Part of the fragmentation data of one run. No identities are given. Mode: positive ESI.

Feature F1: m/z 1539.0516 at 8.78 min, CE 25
184.0730[36]
649.5178[100]
780.5514[4]
781.5549[4]

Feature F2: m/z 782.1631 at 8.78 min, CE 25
184.0729[100]

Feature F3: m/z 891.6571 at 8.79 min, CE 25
102.1279[87]
184.0732[8]
649.5181[100]

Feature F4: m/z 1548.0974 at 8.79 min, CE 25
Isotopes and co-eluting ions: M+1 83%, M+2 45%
184.0727[100]
185.0758[6]
758.5673[12]
759.5706[12]

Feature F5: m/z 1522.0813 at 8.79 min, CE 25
184.0728[100]
185.0759[6]
758.5677[11]
759.5710[11]

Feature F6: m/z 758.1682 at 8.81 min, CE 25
86.0968[4]
184.0729[100]

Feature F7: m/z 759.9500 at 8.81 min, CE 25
86.0968[5]
184.0729[100]
185.0763[14]

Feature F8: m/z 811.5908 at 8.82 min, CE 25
86.0968[5]
184.0729[100]
185.0764[33]
186.0774[22]
811.5929[7]

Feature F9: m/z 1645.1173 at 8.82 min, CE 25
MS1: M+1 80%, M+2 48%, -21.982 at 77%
184.0729[100]
758.5677[23]

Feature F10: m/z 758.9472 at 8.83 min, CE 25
86.0968[5]
184.0729[100]

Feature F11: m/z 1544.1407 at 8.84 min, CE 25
86.0968[5]
184.0729[100]
185.0763[14]
186.0772[4]
759.5714[6]
785.5854[6]
1544.1471[5]

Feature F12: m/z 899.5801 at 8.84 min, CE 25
81.0704[5]
95.0858[7]
158.0806[6]
203.1790[5]
220.0365[11]
339.2883[26]
340.2917[22]
602.5222[5]
625.5187[19]
626.5214[100]

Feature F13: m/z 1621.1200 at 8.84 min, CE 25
184.0728[100]
758.5674[22]

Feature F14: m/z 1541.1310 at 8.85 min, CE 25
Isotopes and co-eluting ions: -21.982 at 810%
184.0728[100]
185.0760[6]
758.5679[6]
759.5710[6]
782.5676[6]
783.5712[6]
1541.1329[4]

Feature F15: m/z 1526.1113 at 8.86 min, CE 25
184.0730[100]
185.0764[12]
186.0774[6]
758.5678[13]
759.5723[5]
760.5748[6]
761.5751[4]

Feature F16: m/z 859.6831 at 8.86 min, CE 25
184.0729[100]
758.5679[14]

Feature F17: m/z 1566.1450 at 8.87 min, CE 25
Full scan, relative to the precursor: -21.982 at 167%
184.0728[100]
185.0759[6]
758.5678[5]
759.5710[5]
808.5829[5]
809.5866[6]

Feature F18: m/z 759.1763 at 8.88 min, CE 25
86.0968[5]
184.0729[100]
185.0765[7]

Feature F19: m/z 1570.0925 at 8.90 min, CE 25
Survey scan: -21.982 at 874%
184.0728[100]
185.0760[9]
758.5674[8]
784.5830[4]
785.5864[8]
786.5895[4]

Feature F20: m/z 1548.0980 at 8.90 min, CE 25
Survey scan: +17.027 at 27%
184.0728[100]
185.0761[6]
758.5677[10]
759.5709[10]

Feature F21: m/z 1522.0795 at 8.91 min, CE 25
184.0727[100]
185.0760[6]
758.5672[15]
759.5704[14]

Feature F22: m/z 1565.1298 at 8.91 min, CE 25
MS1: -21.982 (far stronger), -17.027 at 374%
86.0967[5]
184.0727[100]
185.0761[6]
758.5672[6]
759.5701[5]
806.5660[7]
807.5695[7]
1565.1329[5]

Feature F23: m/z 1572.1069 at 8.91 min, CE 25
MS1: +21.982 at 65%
86.0967[4]
184.0728[100]
185.0762[13]
186.0772[5]
759.5704[5]
786.5888[4]

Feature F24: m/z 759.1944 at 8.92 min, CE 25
86.0967[5]
184.0727[100]
185.0761[9]

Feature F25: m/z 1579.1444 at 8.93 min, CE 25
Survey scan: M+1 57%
86.0967[4]
184.0728[100]
185.0762[6]
758.5681[6]
759.5713[6]
820.5836[6]
821.5859[6]
1579.1489[5]

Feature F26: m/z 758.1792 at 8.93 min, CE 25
184.0729[100]

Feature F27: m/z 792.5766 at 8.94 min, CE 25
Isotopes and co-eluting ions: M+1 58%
86.0968[5]
184.0729[100]
603.5338[27]
651.5266[32]
792.5880[5]

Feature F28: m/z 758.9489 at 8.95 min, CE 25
86.0968[4]
184.0729[100]

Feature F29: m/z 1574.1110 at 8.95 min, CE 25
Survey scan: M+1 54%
184.0729[100]
784.5833[15]

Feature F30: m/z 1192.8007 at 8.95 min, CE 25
259.1683[100]

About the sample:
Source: Mus musculus
Acquired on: Thermo Q Exactive Plus Orbitrap
Study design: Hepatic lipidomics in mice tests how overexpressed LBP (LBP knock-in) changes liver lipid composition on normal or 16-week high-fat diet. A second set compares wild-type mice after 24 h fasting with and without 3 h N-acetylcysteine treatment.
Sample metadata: material: liver; treatment: 24 h fasting, no NAC; method: positive mode, reversed phase C18; genotype: wild type; chromatography: Reversed phase; ACQUITY UPLC CSH C18 (100 x 2.1mm,1.7um)
Project: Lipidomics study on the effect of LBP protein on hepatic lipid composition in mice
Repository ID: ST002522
